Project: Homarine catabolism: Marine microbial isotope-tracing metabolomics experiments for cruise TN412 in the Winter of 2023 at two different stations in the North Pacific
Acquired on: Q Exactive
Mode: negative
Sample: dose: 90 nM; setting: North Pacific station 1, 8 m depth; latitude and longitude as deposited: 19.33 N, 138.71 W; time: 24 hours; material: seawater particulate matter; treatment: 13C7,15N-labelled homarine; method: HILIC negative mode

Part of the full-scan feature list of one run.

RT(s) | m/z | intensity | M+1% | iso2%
1186 | 340.840 | 5.4e4 | - | -
1188 | 61.002 | 1.2e5 | - | -
1188 | 162.067 | 5.6e4 | - | -
1188 | 160.051 | 4.3e4 | - | -
1188 | 94.029 | 4.2e4 | - | -
1188 | 199.170 | 4.2e4 | - | -
1189 | 138.066 | 2.9e4 | - | -
1190 | 318.858 | 1.8e5 | - | -
1190 | 204.913 | 4.9e4 | - | -
1190 | 111.019 | 4.8e4 | - | -
1190 | 190.942 | 4.0e4 | - | -
1190 | 100.039 | 3.6e4 | - | -
1190 | 161.046 | 3.0e4 | - | -
1191 | 136.051 | 1.0e5 | - | -
1191 | 102.055 | 3.8e4 | - | -
1192 | 98.966 | 3.9e4 | - | -
1192 | 362.823 | 3.8e4 | - | -
1192 | 96.008 | 3.8e4 | - | -
1193 | 73.028 | 1.4e5 | - | -
1193 | 124.076 | 2.5e4 | - | -
1195 | 61.017 | 1.0e5 | - | -
1195 | 71.013 | 3.2e4 | - | -
1196 | 146.024 | 4.0e4 | - | -
1196 | 96.976 | 2.4e4 | - | -
1197 | 314.886 | 3.4e4 | - | -
1197 | 212.876 | 2.7e4 | - | -
1198 | 95.979 | 3.6e4 | - | -
1198 | 234.944 | 3.3e4 | - | -
1200 | 108.019 | 5.5e4 | - | -
1200 | 256.891 | 2.8e4 | - | -
1201 | 103.998 | 2.8e4 | - | -
1202 | 266.929 | 4.2e4 | - | -
1202 | 138.909 | 3.6e4 | - | -
1203 | 137.035 | 5.2e4 | - | -
1203 | 244.906 | 3.7e4 | - | -
1203 | 152.046 | 3.0e4 | - | -
1203 | 220.936 | 2.8e4 | - | -
1203 | 100.039 | 2.6e4 | - | -
1203 | 115.920 | 2.5e4 | - | -
1204 | 82.029 | 1.1e5 | - | -
1204 | 122.035 | 9.9e4 | - | -
1204 | 66.008 | 8.8e4 | - | -
1204 | 65.997 | 7.1e4 | - | -
1204 | 61.005 | 5.2e4 | - | -
1204 | 121.040 | 5.2e4 | - | -
1204 | 125.035 | 4.4e4 | - | -
1204 | 149.046 | 4.3e4 | - | -
1204 | 144.056 | 3.8e4 | - | -
1204 | 72.008 | 3.3e4 | - | -
1204 | 136.948 | 2.4e4 | - | -
1204 | 124.030 | 1.8e4 | - | -
1205 | 120.056 | 1.0e5 | - | -
1205 | 61.027 | 7.7e4 | - | -
1205 | 187.062 | 3.3e4 | - | -
1205 | 276.901 | 3.3e4 | - | -
1205 | 99.019 | 3.2e4 | - | -
1205 | 133.040 | 3.0e4 | - | -
1205 | 87.019 | 3.0e4 | - | -
1205 | 113.034 | 2.8e4 | - | -
1205 | 93.017 | 2.1e4 | - | -
1206 | 133.032 | 2.8e4 | - | -
1208 | 96.056 | 4.3e4 | - | -
1208 | 169.098 | 4.1e4 | - | -
1208 | 61.008 | 3.6e4 | - | -
1208 | 190.942 | 3.5e4 | - | -
1209 | 254.919 | 8.4e4 | - | -
1209 | 199.170 | 4.2e4 | - | -
1209 | 224.906 | 3.0e4 | - | -
1211 | 314.887 | 4.0e4 | - | -
1212 | 61.010 | 3.2e4 | - | -
1213 | 198.954 | 4.7e4 | - | -
1213 | 115.920 | 3.4e4 | - | -
1214 | 212.876 | 3.2e4 | - | -
1216 | 226.926 | 3.9e4 | - | -
1216 | 144.975 | 3.3e4 | - | -
1216 | 160.964 | 2.9e4 | - | -
1217 | 68.013 | 2.2e5 | - | -
1217 | 136.051 | 1.9e5 | - | -
1217 | 120.056 | 1.8e5 | - | -
1217 | 148.051 | 1.7e5 | - | -
1217 | 82.029 | 1.6e5 | - | -
1217 | 145.051 | 1.6e5 | - | -
1217 | 92.024 | 1.6e5 | - | -
1217 | 105.045 | 1.6e5 | - | -
1217 | 122.035 | 1.5e5 | - | -
1217 | 134.035 | 1.5e5 | - | -
1217 | 131.035 | 1.4e5 | - | -
1217 | 121.051 | 1.2e5 | - | -
1217 | 163.062 | 1.2e5 | - | -
1217 | 157.051 | 1.2e5 | - | -
1217 | 130.040 | 1.2e5 | - | -
1217 | 133.051 | 1.1e5 | - | -
1217 | 118.040 | 1.0e5 | - | -
1217 | 107.024 | 1.0e5 | - | -
1217 | 171.067 | 1.0e5 | - | -
1217 | 110.035 | 1.0e5 | - | -
1217 | 81.045 | 9.9e4 | - | -
1217 | 123.055 | 9.4e4 | - | -
1217 | 82.040 | 9.4e4 | - | -
1217 | 175.062 | 9.2e4 | - | -
1217 | 162.067 | 9.1e4 | - | -
1217 | 98.024 | 8.9e4 | - | -
1217 | 124.051 | 8.5e4 | - | -
1217 | 111.055 | 8.4e4 | - | -
1217 | 150.066 | 8.1e4 | - | -
1217 | 159.067 | 8.0e4 | - | -
1217 | 93.008 | 7.8e4 | - | -
1217 | 186.078 | 6.8e4 | - | -
1217 | 125.035 | 6.7e4 | - | -
1217 | 177.078 | 6.1e4 | - | -
1217 | 138.066 | 5.8e4 | - | -
1217 | 149.046 | 5.8e4 | - | -
1217 | 94.029 | 4.4e4 | - | -
1217 | 114.019 | 4.3e4 | - | -
1217 | 140.965 | 4.1e4 | - | -
1217 | 151.039 | 3.8e4 | - | -
1217 | 294.904 | 3.4e4 | - | -
1217 | 117.019 | 3.2e4 | - | -
1217 | 139.937 | 3.1e4 | - | -
1217 | 78.918 | 2.9e4 | - | -
1218 | 121.040 | 7.3e4 | - | -
1218 | 108.019 | 6.9e4 | - | -
1218 | 119.024 | 5.6e4 | - | -
1218 | 146.035 | 3.7e4 | - | -
1218 | 284.268 | 3.5e4 | - | -
1218 | 100.003 | 2.2e4 | - | -
1219 | 82.960 | 3.0e4 | - | -
1219 | 211.278 | 3.3e4 | - | -
1220 | 136.948 | 2.4e4 | - | -
1221 | 61.001 | 2.7e5 | - | -
1223 | 61.027 | 6.5e4 | - | -
1223 | 146.024 | 3.6e4 | - | -
1224 | 78.958 | 3.1e4 | - | -
1225 | 122.035 | 1.2e5 | - | -
1225 | 86.024 | 1.0e5 | - | -
1225 | 74.993 | 7.5e4 | - | -
1225 | 111.019 | 6.5e4 | - | -
1225 | 189.078 | 6.0e4 | - | -
1225 | 113.035 | 4.3e4 | - | -
1225 | 69.008 | 4.0e4 | - | -
1226 | 66.008 | 9.7e4 | - | -
1226 | 190.942 | 3.8e4 | - | -
1226 | 143.070 | 3.4e4 | - | -
1226 | 224.930 | 3.0e4 | - | -
1227 | 117.018 | 3.5e4 | - | -
1227 | 95.979 | 3.1e4 | - | -
1228 | 61.002 | 1.2e5 | - | -
1228 | 61.036 | 7.3e4 | - | -
1228 | 211.278 | 3.0e4 | - | -
1228 | 256.236 | 2.8e4 | - | -
1231 | 71.013 | 3.7e4 | - | -
1235 | 68.013 | 2.2e5 | - | -
1235 | 65.013 | 1.9e5 | - | -
1235 | 92.024 | 1.7e5 | - | -
1235 | 145.051 | 1.5e5 | - | -
1235 | 148.051 | 1.4e5 | - | -
1235 | 122.035 | 1.3e5 | - | -
1235 | 81.045 | 1.3e5 | - | -
1235 | 105.045 | 1.2e5 | - | -
1235 | 95.024 | 1.0e5 | - | -
1235 | 150.067 | 9.3e4 | - | -
1235 | 107.024 | 8.4e4 | - | -
1235 | 99.019 | 6.0e4 | - | -
1235 | 96.008 | 5.9e4 | - | -
1235 | 137.035 | 4.9e4 | - | -
1235 | 138.066 | 4.9e4 | - | -
1235 | 94.029 | 4.7e4 | - | -
1236 | 65.997 | 7.7e4 | - | -
1236 | 66.008 | 7.1e4 | - | -
1236 | 97.040 | 6.3e4 | - | -
1236 | 177.078 | 4.6e4 | - | -
1236 | 160.964 | 3.7e4 | - | -
1236 | 134.071 | 3.2e4 | - | -
1237 | 96.056 | 3.6e4 | - | -
1237 | 234.944 | 3.1e4 | - | -
1237 | 226.925 | 3.5e4 | - | -
1241 | 99.019 | 3.5e4 | - | -
1241 | 115.920 | 2.9e4 | - | -
1242 | 143.071 | 3.4e4 | - | -
1242 | 124.073 | 2.6e4 | - | -
1243 | 61.005 | 4.0e4 | - | -
1243 | 328.925 | 3.9e4 | - | -
1243 | 156.939 | 3.3e4 | - | -
1244 | 157.011 | 4.6e4 | - | -
1244 | 69.008 | 3.6e4 | - | -
1245 | 198.954 | 4.1e4 | - | -
1245 | 119.024 | 3.8e4 | - | -
1245 | 96.008 | 3.6e4 | - | -
1245 | 137.035 | 3.6e4 | - | -
1245 | 266.929 | 3.4e4 | - | -
1245 | 111.936 | 3.0e4 | - | -
1246 | 61.017 | 1.1e5 | - | -
1246 | 61.028 | 5.4e4 | - | -
1248 | 210.059 | 1.1e5 | - | -
1248 | 189.078 | 3.1e4 | - | -
1249 | 61.027 | 9.7e4 | - | -
1249 | 237.124 | 4.9e4 | - | -
1249 | 115.003 | 3.2e4 | - | -
1250 | 61.115 | 1.7e5 | - | -
1250 | 90.009 | 6.6e4 | - | -
1250 | 80.916 | 4.8e4 | - | -
1250 | 147.067 | 4.8e4 | - | -
1250 | 146.071 | 2.2e4 | - | -
1251 | 61.002 | 1.7e5 | - | -
1252 | 108.019 | 5.0e4 | - | -
1252 | 99.019 | 4.1e4 | - | -
1252 | 227.057 | 3.2e4 | - | -
1253 | 74.024 | 8.0e4 | - | -
1253 | 118.926 | 3.9e4 | - | -
1254 | 214.082 | 1.6e5 | - | -
1254 | 212.132 | 5.2e4 | - | -
1255 | 109.941 | 7.2e4 | - | -
1255 | 157.011 | 4.0e4 | - | -
1255 | 328.925 | 2.8e4 | - | -
1255 | 139.937 | 5.2e4 | - | -
1255 | 96.008 | 5.0e4 | - | -
1256 | 169.098 | 5.0e4 | - | -
1256 | 220.936 | 4.8e4 | - | -
1258 | 112.984 | 4.9e4 | - | -
1258 | 95.979 | 4.3e4 | - | -
1258 | 78.918 | 2.8e4 | - | -
1259 | 137.940 | 2.6e5 | - | -
1259 | 228.070 | 5.0e4 | - | -
1259 | 160.964 | 3.1e4 | - | -
1260 | 212.876 | 4.0e4 | - | -
1260 | 87.019 | 3.3e4 | - | -
1261 | 124.026 | 3.1e4 | - | -
1261 | 94.029 | 2.6e4 | - | -
1262 | 171.067 | 2.2e4 | - | -
1263 | 112.998 | 2.5e4 | - | -
1264 | 111.019 | 2.9e4 | - | -
1265 | 61.027 | 6.7e4 | - | -
1265 | 125.035 | 2.8e4 | - | -
1267 | 114.019 | 2.7e4 | - | -
1269 | 107.024 | 4.8e4 | - | -
1269 | 122.035 | 4.4e4 | - | -
1269 | 157.011 | 4.4e4 | - | -
1273 | 228.070 | 4.1e4 | - | -
1273 | 117.018 | 2.7e4 | - | -
1273 | 138.940 | 2.5e4 | - | -
1273 | 61.005 | 5.8e4 | - | -
1273 | 98.966 | 4.9e4 | - | -
1273 | 224.930 | 3.6e4 | - | -
1274 | 61.002 | 1.1e5 | - | -
1274 | 237.124 | 4.1e4 | - | -
1278 | 61.017 | 1.3e5 | - | -
1278 | 157.011 | 4.6e4 | - | -
1279 | 198.966 | 3.2e4 | - | -
1280 | 220.936 | 3.4e4 | - | -
1281 | 61.027 | 6.4e4 | - | -
1281 | 158.934 | 3.4e4 | - | -
1282 | 228.932 | 2.2e5 | - | -
1282 | 188.939 | 2.1e5 | - | -
1282 | 166.957 | 1.5e5 | - | -
1282 | 294.904 | 1.2e5 | - | -
1282 | 80.011 | 9.1e4 | - | -
1282 | 144.975 | 7.8e4 | - | -
1282 | 80.916 | 4.7e4 | - | -
1283 | 214.081 | 1.5e5 | - | -
1283 | 212.876 | 2.9e4 | - | -
1284 | 130.040 | 2.9e4 | - | -
1285 | 61.004 | 6.4e4 | - | -
1285 | 143.070 | 2.6e4 | - | -
1288 | 136.948 | 2.3e4 | - | -
1288 | 116.958 | 2.1e4 | - | -
1289 | 237.124 | 3.6e4 | - | -
1290 | 212.876 | 3.0e4 | - | -
1291 | 228.932 | 1.5e5 | - | -
1291 | 400.868 | 1.1e5 | - | -
1291 | 294.904 | 8.9e4 | - | -
1291 | 328.879 | 5.4e4 | - | -
1291 | 138.940 | 3.0e4 | - | -
1291 | 124.023 | 2.1e4 | - | -
1293 | 148.051 | 8.3e4 | - | -
1293 | 163.062 | 6.4e4 | - | -
1293 | 204.913 | 4.6e4 | - | -
1293 | 110.035 | 4.4e4 | - | -
1293 | 283.629 | 3.9e4 | - | -
1293 | 87.019 | 3.4e4 | - | -
1293 | 117.018 | 3.2e4 | - | -
1294 | 109.040 | 2.6e5 | - | -
1294 | 107.035 | 2.2e5 | - | -
1294 | 91.029 | 2.1e5 | - | -
1294 | 65.013 | 2.0e5 | - | -
1294 | 68.013 | 1.5e5 | - | -
1294 | 145.051 | 1.2e5 | - | -
1294 | 132.056 | 1.1e5 | - | -
1294 | 134.035 | 8.5e4 | - | -
1294 | 136.051 | 8.0e4 | - | -
1294 | 121.051 | 6.6e4 | - | -
1294 | 107.024 | 6.3e4 | - | -
1294 | 95.024 | 6.3e4 | - | -
1294 | 120.056 | 5.5e4 | - | -
1294 | 123.055 | 5.3e4 | - | -
1294 | 118.040 | 5.3e4 | - | -
1294 | 90.009 | 5.1e4 | - | -
1294 | 81.045 | 4.8e4 | - | -
1294 | 131.035 | 4.3e4 | - | -
1294 | 93.008 | 3.7e4 | - | -
1295 | 61.027 | 6.6e4 | - | -
1296 | 114.019 | 2.5e4 | - | -
1297 | 212.132 | 5.3e4 | - | -
1297 | 71.013 | 2.9e4 | - | -
1298 | 118.926 | 3.6e4 | - | -
1299 | 234.944 | 3.0e4 | - | -
1299 | 256.891 | 2.5e4 | - | -
1300 | 111.019 | 2.2e4 | - | -
1302 | 61.008 | 3.9e4 | - | -
1303 | 107.035 | 1.9e5 | - | -
1303 | 122.035 | 6.5e4 | - | -
1303 | 140.965 | 4.1e4 | - | -
1303 | 328.925 | 3.6e4 | - | -
1303 | 94.029 | 2.4e4 | - | -
1304 | 97.040 | 2.9e4 | - | -
1304 | 215.082 | 2.1e4 | - | -
1305 | 95.979 | 2.8e4 | - | -
1306 | 82.029 | 8.7e4 | - | -
1306 | 110.035 | 3.6e4 | - | -
1306 | 107.024 | 3.5e4 | - | -
1306 | 121.040 | 3.2e4 | - | -
1306 | 170.028 | 3.0e4 | - | -
1306 | 116.958 | 2.9e4 | - | -
1306 | 150.066 | 2.9e4 | - | -
1307 | 65.997 | 4.6e4 | - | -
1307 | 123.055 | 3.5e4 | - | -
1307 | 186.933 | 5.3e4 | - | -
1307 | 107.043 | 3.0e4 | - | -
1308 | 163.062 | 5.1e4 | - | -
1308 | 256.236 | 3.7e4 | - | -
1308 | 116.079 | 2.7e4 | - | -
1309 | 71.013 | 4.0e4 | - | -
1309 | 61.010 | 3.4e4 | - | -
1309 | 98.966 | 2.9e4 | - | -
1310 | 78.958 | 3.3e4 | - | -
1312 | 204.913 | 3.8e4 | - | -
1312 | 328.879 | 2.9e4 | - | -
1312 | 256.891 | 2.6e4 | - | -
1312 | 115.920 | 2.5e4 | - | -
1312 | 226.922 | 2.2e4 | - | -
1313 | 198.954 | 4.9e4 | - | -
1315 | 180.958 | 4.4e4 | - | -
1317 | 237.124 | 4.6e4 | - | -
1318 | 226.925 | 3.3e4 | - | -
1318 | 211.278 | 3.2e4 | - | -
1318 | 80.916 | 2.8e4 | - | -
1319 | 224.930 | 3.7e4 | - | -
1319 | 146.024 | 3.7e4 | - | -
1320 | 184.937 | 1.3e5 | - | -
1321 | 204.913 | 3.2e4 | - | -
1323 | 115.039 | 8.9e4 | - | -
1325 | 61.002 | 1.6e5 | - | -
1325 | 87.019 | 3.4e4 | - | -
1325 | 93.017 | 2.9e4 | - | -
1325 | 116.958 | 2.7e4 | - | -
1326 | 61.027 | 6.0e4 | - | -
1326 | 256.237 | 3.3e4 | - | -
1326 | 95.979 | 3.2e4 | - | -
1327 | 61.017 | 5.5e4 | - | -
1327 | 105.045 | 3.7e4 | - | -
1327 | 254.932 | 3.7e4 | - | -
1329 | 130.040 | 4.4e4 | - | -
1329 | 116.079 | 2.6e4 | - | -
1330 | 61.027 | 5.7e4 | - | -
1330 | 283.629 | 3.6e4 | - | -
1331 | 78.958 | 3.4e4 | - | -
1332 | 294.904 | 3.7e4 | - | -
1334 | 143.070 | 2.8e4 | - | -
1335 | 61.027 | 7.0e4 | - | -
1335 | 204.913 | 4.3e4 | - | -
1336 | 99.019 | 2.8e4 | - | -
1337 | 169.098 | 4.7e4 | - | -
1337 | 82.040 | 4.0e4 | - | -
1337 | 234.945 | 4.0e4 | - | -
1337 | 114.019 | 2.9e4 | - | -
1338 | 109.040 | 2.7e5 | - | -
1338 | 83.024 | 2.6e5 | - | -
1338 | 107.035 | 1.6e5 | - | -
1338 | 91.029 | 1.4e5 | - | -
1338 | 132.056 | 1.3e5 | - | -
1338 | 136.051 | 8.6e4 | - | -
1338 | 131.035 | 5.3e4 | - | -
1338 | 118.040 | 4.5e4 | - | -
1338 | 90.009 | 3.8e4 | - | -
1338 | 93.008 | 3.3e4 | - | -
1338 | 162.067 | 2.4e4 | - | -
1338 | 256.890 | 2.3e4 | - | -
1339 | 87.019 | 3.8e4 | - | -
1339 | 113.035 | 3.4e4 | - | -
1341 | 214.081 | 1.4e5 | - | -
1341 | 80.011 | 3.7e4 | - | -
1341 | 97.040 | 3.2e4 | - | -
1341 | 98.966 | 3.0e4 | - | -
1341 | 228.070 | 3.0e4 | - | -
1341 | 151.039 | 4.3e4 | - | -
1342 | 61.017 | 1.2e5 | - | -
1342 | 212.876 | 3.5e4 | - | -
1342 | 133.051 | 3.0e4 | - | -
1343 | 256.236 | 3.4e4 | - | -
1344 | 61.001 | 2.6e5 | - | -
1344 | 92.024 | 1.0e5 | - | -
